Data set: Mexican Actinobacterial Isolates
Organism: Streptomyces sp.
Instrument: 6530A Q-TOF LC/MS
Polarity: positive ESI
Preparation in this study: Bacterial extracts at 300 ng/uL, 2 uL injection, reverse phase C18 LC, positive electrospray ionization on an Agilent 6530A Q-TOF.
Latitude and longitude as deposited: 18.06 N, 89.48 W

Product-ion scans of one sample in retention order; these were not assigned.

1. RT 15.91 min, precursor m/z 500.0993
56.0519 5
98.0559 25
101.0002 18
102.0374 76
150.0563 100
158.0271 20
227.1129 22
229.1156 16
289.0696 10
319.0672 23

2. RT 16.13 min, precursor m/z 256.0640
57.0676 59
80.9956 100
92.0643 34
102.0317 28
120.0468 11
121.0278 96
123.1193 57
136.0395 31
152.1147 4
159.0680 17
162.0546 44
163.1051 37
188.0756 17
192.0651 47
192.9956 8
202.0997 13

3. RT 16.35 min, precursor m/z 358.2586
62.0576 10
81.0693 28
84.0812 18
99.0418 10
101.0198 9
102.0918 100
123.1165 25
128.1100 12
145.0550 11
159.0625 38
182.0860 9
185.1625 12
202.1059 8
216.1264 20
217.1246 18
243.1357 10
286.2234 6

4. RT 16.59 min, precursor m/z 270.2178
69.0657 31
163.1544 5
181.1639 42
210.1898 100
210.8414 6

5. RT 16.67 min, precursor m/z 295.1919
111.5442 4
121.4756 36
139.1106 25
159.1141 100
178.0245 46

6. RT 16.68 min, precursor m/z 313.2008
81.0695 8
85.0979 28
93.0685 56
95.0797 15
101.0562 36
107.0953 9
121.1000 100
133.1014 20
134.0267 7
135.1155 15
139.0829 10
145.0990 28
147.1115 15
157.0983 32
179.1030 32
181.9975 15
211.1492 14
259.1743 9
265.1686 5

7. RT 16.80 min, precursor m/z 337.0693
98.0579 22
102.0314 32
126.0561 27
160.0390 12
190.0282 20
204.0485 100
219.9861 26
220.0881 4

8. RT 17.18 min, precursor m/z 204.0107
70.9978 32
95.0825 17
104.0492 19
132.0438 40
143.0394 14
149.0053 54
176.0130 100
204.0075 50

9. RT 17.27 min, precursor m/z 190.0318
70.9941 100
120.0422 39
120.4774 5
190.0357 69

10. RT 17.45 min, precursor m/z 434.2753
59.0462 77
84.0449 35
97.0204 10
99.1222 21
126.0541 12
138.0483 100
301.0958 14
316.0096 40

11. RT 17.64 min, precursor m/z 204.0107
70.9938 34
96.0454 73
97.0057 12
98.0523 30
132.0416 71
138.0515 69
148.9979 100
161.1278 35
176.0128 66
204.0125 65

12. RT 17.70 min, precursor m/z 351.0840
70.0640 65
85.0084 11
102.0512 19
114.0323 41
114.0742 4
116.0643 8
149.0990 23
160.0404 41
169.0965 25
192.0428 22
204.0401 100
217.0529 17
233.0715 44
236.0159 26
242.0648 7
243.0984 11
257.0740 7
272.0958 26
305.0706 27
351.0796 21

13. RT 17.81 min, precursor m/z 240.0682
60.0799 41
81.0717 18
120.0464 26
123.1140 5
137.0034 100
162.0314 44
180.0573 20
190.0331 37
194.0178 36
198.1121 16

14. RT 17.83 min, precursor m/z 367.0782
72.0778 39
86.0952 22
218.0238 43
234.0054 100
271.0975 5

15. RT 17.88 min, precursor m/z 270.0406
168.0785 20
170.0506 8
198.0543 7
200.1812 12
226.0389 8
233.1334 13
233.2161 13
270.0416 100

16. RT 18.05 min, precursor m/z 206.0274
134.9409 9
144.0320 17
150.0382 27
163.1470 54
178.0352 100

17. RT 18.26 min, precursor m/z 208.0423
70.9947 20
120.0397 19
190.0289 100

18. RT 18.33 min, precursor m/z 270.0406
81.0680 31
150.0499 17
198.0493 7
235.1711 10
270.0399 100

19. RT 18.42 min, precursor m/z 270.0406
71.0856 78
86.1018 34
120.0371 93
131.0484 100
149.0241 60
191.0918 14
198.0648 17

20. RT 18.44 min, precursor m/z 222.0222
56.9779 10
91.0507 9
143.0268 6
149.1246 5
176.0137 20
204.0098 100

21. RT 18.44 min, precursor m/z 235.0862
93.0785 6
121.0980 2
123.0761 20
189.1577 10
235.0861 100

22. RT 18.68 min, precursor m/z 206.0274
116.0482 6
117.0663 2
133.0496 12
145.0441 3
150.0370 12
178.0288 31
204.0222 4
206.0267 100

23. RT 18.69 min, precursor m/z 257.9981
70.9936 61
73.0626 33
81.0686 50
101.0570 13
102.0937 45
123.1105 27
169.9953 23
175.1445 11
202.1042 39
239.9922 100

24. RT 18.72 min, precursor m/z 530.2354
60.0827 100
138.0550 43
186.1028 90
211.0818 20
329.2034 34
388.2678 23
393.4547 14
404.0489 22
406.2817 65
432.2554 45
450.2885 13
489.5450 9

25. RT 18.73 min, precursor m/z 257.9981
70.9947 20
93.0658 17
101.0640 21
211.9674 15
239.9830 100

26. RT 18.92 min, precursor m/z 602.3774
69.0343 27
87.0464 8
215.1384 100
327.0494 18
584.2229 5

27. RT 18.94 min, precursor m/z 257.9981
105.0664 16
202.1035 14
203.2503 11
239.9818 100

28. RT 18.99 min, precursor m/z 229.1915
57.0666 39
69.0683 6
81.0718 100
121.0975 23
127.0382 38

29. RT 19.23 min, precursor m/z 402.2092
62.0042 9
93.9807 100
105.0709 7
143.1183 11
147.1166 85
148.0369 21
148.1180 93
163.1476 9
182.0268 59
203.1821 32
221.1842 59
384.1663 7

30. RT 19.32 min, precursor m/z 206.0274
58.9918 7
115.0369 9
117.0562 5
133.0524 19
149.0348 2
150.0361 18
178.0291 24
206.0274 100

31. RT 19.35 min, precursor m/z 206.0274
55.0193 2
57.0759 1
58.9945 17
70.0729 12
84.9560 9
133.0500 7
150.0423 1
178.0359 16
188.0464 4
188.9451 1
206.0273 100

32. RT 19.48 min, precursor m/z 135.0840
57.0342 6
79.0509 10
91.0514 14
105.0710 21
107.0848 100

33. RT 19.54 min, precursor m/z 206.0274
58.9959 8
144.0523 9
160.0172 11
178.0216 8
178.8478 7
204.0113 16
206.0297 100

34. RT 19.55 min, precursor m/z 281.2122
55.0167 30
55.0500 24
56.0474 42
125.0949 100
133.0912 7
145.0918 30
162.1337 25
163.1143 28
219.9825 19

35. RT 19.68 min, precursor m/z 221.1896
85.0110 39
93.0669 9
95.0854 8
97.0630 8
100.1107 5
105.0665 19
109.0998 8
111.0795 7
119.0835 14
121.0959 15
132.0408 6
147.1161 11
161.0875 6
175.1452 4
204.0501 100

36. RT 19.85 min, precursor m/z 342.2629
83.0832 12
111.1176 35
159.0650 10
210.2178 52
342.2670 100

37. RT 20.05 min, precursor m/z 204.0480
85.0090 100
85.0828 11
119.0821 12
120.0432 70
133.1000 8
144.0610 13
147.1168 41
149.1371 30
204.0502 40

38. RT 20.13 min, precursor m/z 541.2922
103.0224 12
154.0008 4
157.0944 8
167.1026 7
180.1738 8
181.1520 8
182.0223 13
207.0429 16
224.0747 11
225.1611 22
297.1771 4
298.1170 100

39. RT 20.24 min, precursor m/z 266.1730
192.4308 12
231.0551 100

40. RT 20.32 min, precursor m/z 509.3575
106.0736 20
158.1022 30
266.1754 100
383.4905 5
